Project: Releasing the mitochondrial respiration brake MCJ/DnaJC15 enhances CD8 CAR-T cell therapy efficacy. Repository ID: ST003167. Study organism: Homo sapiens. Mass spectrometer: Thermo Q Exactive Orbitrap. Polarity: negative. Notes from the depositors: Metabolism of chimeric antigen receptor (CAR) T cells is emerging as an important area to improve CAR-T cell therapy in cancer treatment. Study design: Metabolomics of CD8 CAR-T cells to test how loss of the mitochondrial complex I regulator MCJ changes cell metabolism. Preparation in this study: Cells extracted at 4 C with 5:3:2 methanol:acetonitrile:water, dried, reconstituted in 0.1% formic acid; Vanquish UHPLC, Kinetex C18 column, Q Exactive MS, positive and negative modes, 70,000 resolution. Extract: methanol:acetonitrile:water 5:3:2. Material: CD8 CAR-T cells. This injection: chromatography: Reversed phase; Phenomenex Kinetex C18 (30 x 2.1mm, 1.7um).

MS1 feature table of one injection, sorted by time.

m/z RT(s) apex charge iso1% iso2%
114.948 9 1.6e3 - - -
167.070 9 1.6e3 - - -
105.044 9 1.5e3 - - -
99.055 9 1.3e3 - - -
189.007 10 1.7e3 - - -
192.882 10 1.6e3 - - -
191.107 10 1.6e3 - - -
269.861 10 1.4e3 - - -
181.856 10 1.4e3 - - -
369.925 10 1.1e3 - - -
171.019 11 1.5e3 - - -
159.065 11 1.4e3 - - -
170.915 17 4.4e3 - - -
157.871 18 6.5e3 - - -
146.960 18 6.0e3 - - -
208.939 18 4.4e3 - - -
105.018 18 6.0e3 - - -
151.951 18 5.8e3 - - -
205.962 18 4.1e3 - - -
161.936 18 4.0e3 - - -
192.981 18 3.9e3 - - -
156.899 18 3.3e3 - - -
193.926 18 3.1e3 - - -
208.949 19 6.4e3 - - -
148.938 19 5.7e3 - - -
178.947 19 5.6e3 - - -
150.022 19 5.3e3 - - -
149.936 19 5.3e3 - - -
146.922 19 3.0e3 - - -
92.928 19 6.7e3 - - -
108.923 19 5.5e3 - - -
193.962 20 5.3e3 - - -
111.044 20 5.2e3 - - -
121.914 20 4.8e3 - - -
132.945 20 3.7e3 - - -
82.028 20 5.7e3 - - -
194.045 20 3.5e3 - - -
122.974 20 2.8e3 - - -
96.019 20 2.6e3 - - -
239.059 21 6.4e3 - - -
136.897 21 6.3e3 - - -
98.954 21 4.1e3 - - -
69.008 21 3.2e3 - - -
156.065 21 2.3e3 - - -
190.036 21 6.3e3 - - -
185.081 21 5.7e3 - - -
167.081 21 3.2e3 - - -
238.910 21 2.0e3 - - -
260.892 21 2.0e3 - - -
76.011 21 2.0e3 - - -
215.092 22 3.6e3 - - -
174.933 22 1.5e3 - - -
106.979 22 4.3e3 - - -
182.856 22 3.3e3 - - -
207.050 22 3.2e3 - - -
259.119 22 3.1e3 - - -
216.981 22 3.0e3 - - -
314.905 22 2.9e3 - - -
119.975 22 2.7e3 - - -
139.039 22 2.2e3 - - -
208.848 22 2.1e3 - - -
336.887 23 6.1e3 - - -
505.988 23 2.9e3 - - -
141.054 23 2.1e3 - - -
478.828 23 1.8e3 - - -
88.003 23 1.7e3 - - -
284.916 23 1.5e3 - - -
320.873 23 1.4e3 - - -
192.993 23 4.9e3 - - -
166.013 23 4.5e3 - - -
197.894 23 2.5e3 - - -
178.883 23 2.2e3 - - -
128.070 23 1.6e3 - - -
233.093 24 5.9e3 - - -
158.060 24 4.7e3 - - -
174.946 24 3.3e3 - - -
197.118 24 1.9e3 - - -
146.045 24 1.8e3 - - -
183.102 24 5.2e3 - - -
164.894 24 4.5e3 - - -
470.106 24 4.1e3 - - -
118.898 24 4.1e3 - - -
115.050 24 2.4e3 - - -
152.885 24 2.3e3 - - -
684.270 24 2.3e3 - - -
214.851 24 2.2e3 - - -
258.913 24 2.0e3 - - -
112.003 24 1.8e3 - - -
140.034 24 1.6e3 - - -
113.988 24 1.5e3 - - -
134.901 25 3.6e3 - - -
456.846 25 2.9e3 - - -
93.033 25 2.8e3 - - -
118.931 25 2.6e3 - - -
201.904 25 2.1e3 - - -
120.895 25 2.1e3 - - -
69.033 25 1.7e3 - - -
177.859 25 5.9e3 - - -
182.861 25 4.3e3 - - -
206.850 25 2.6e3 - - -
338.989 25 1.6e3 - - -
162.048 25 1.4e3 - - -
161.913 25 1.3e3 - - -
150.888 26 6.6e3 - - -
174.860 26 6.1e3 - - -
178.858 26 6.1e3 - - -
195.905 26 4.9e3 - - -
94.979 26 4.4e3 - - -
212.849 26 4.1e3 - - -
179.859 26 3.9e3 - - -
176.858 26 3.6e3 - - -
683.267 26 3.6e3 - - -
138.895 26 3.0e3 - - -
210.848 26 2.8e3 - - -
209.849 26 2.7e3 - - -
180.855 26 2.0e3 - - -
198.905 26 1.9e3 - - -
153.029 26 1.6e3 - - -
119.024 26 1.5e3 - - -
106.040 26 4.9e3 - - -
282.958 26 3.0e3 - - -
85.039 26 1.7e3 - - -
179.070 26 1.3e3 - - -
158.892 27 4.3e3 - - -
194.988 27 3.8e3 - - -
150.982 27 2.8e3 - - -
91.930 27 2.5e3 - - -
217.853 27 2.3e3 - - -
715.170 27 2.1e3 - - -
152.034 27 1.6e3 - - -
129.004 27 1.5e3 - - -
160.892 27 6.7e3 - - -
801.832 27 5.4e3 2 74 -
190.888 27 2.3e3 - - -
145.086 28 6.2e3 - - -
161.893 28 4.7e3 - - -
637.141 28 3.5e3 - - -
212.002 28 6.5e3 - - -
204.903 28 2.6e3 - - -
85.064 28 1.4e3 - - -
168.102 29 4.6e3 - - -
91.029 29 2.1e3 - - -
147.019 29 1.7e3 - - -
72.008 29 6.4e3 - - -
170.027 29 5.2e3 - - -
164.034 29 2.3e3 - - -
173.081 29 1.2e3 - - -
123.044 30 2.3e3 - - -
126.904 30 5.6e3 - - -
197.117 30 4.4e3 - - -
201.113 30 3.7e3 - - -
199.097 30 2.8e3 - - -
139.075 30 2.6e3 - - -
205.086 30 2.0e3 - - -
227.128 31 6.7e3 - - -
100.990 31 2.3e3 - - -
162.930 31 2.1e3 - - -
215.128 31 1.8e3 - - -
153.091 31 4.8e3 - - -
125.096 31 3.0e3 - - -
197.081 31 2.7e3 - - -
167.070 31 2.2e3 - - -
97.064 31 2.0e3 - - -
171.065 31 1.7e3 - - -
215.165 32 5.2e3 - - -
269.140 32 4.8e3 - - -
327.217 32 2.8e3 - - -
155.070 32 5.8e3 - - -
155.107 32 3.7e3 - - -
229.180 33 3.0e3 - - -
134.986 33 2.3e3 - - -
147.019 33 2.2e3 - - -
89.047 33 1.9e3 - - -
129.029 33 1.9e3 - - -
160.867 33 6.1e3 - - -
123.055 33 5.2e3 - - -
305.032 33 4.6e3 - - -
169.086 33 4.5e3 - - -
115.932 33 4.0e3 - - -
342.833 33 3.2e3 - - -
113.059 33 3.1e3 - - -
171.946 33 1.7e3 - - -
118.931 34 1.9e3 - - -
241.181 34 6.4e3 - - -
183.138 34 5.0e3 - - -
139.039 34 2.7e3 - - -
150.888 35 4.1e3 - - -
143.943 35 2.4e3 - - -
100.925 35 6.0e3 - - -
183.011 35 4.8e3 - - -
134.888 35 3.9e3 - - -
197.154 35 3.6e3 - - -
199.850 35 2.6e3 - - -
202.857 36 5.1e3 - - -
318.876 36 3.6e3 - - -
112.003 36 1.5e3 - - -
115.913 36 5.6e3 - - -
419.152 36 2.6e3 - - -
387.026 36 1.8e3 - - -
250.145 37 5.5e3 - - -
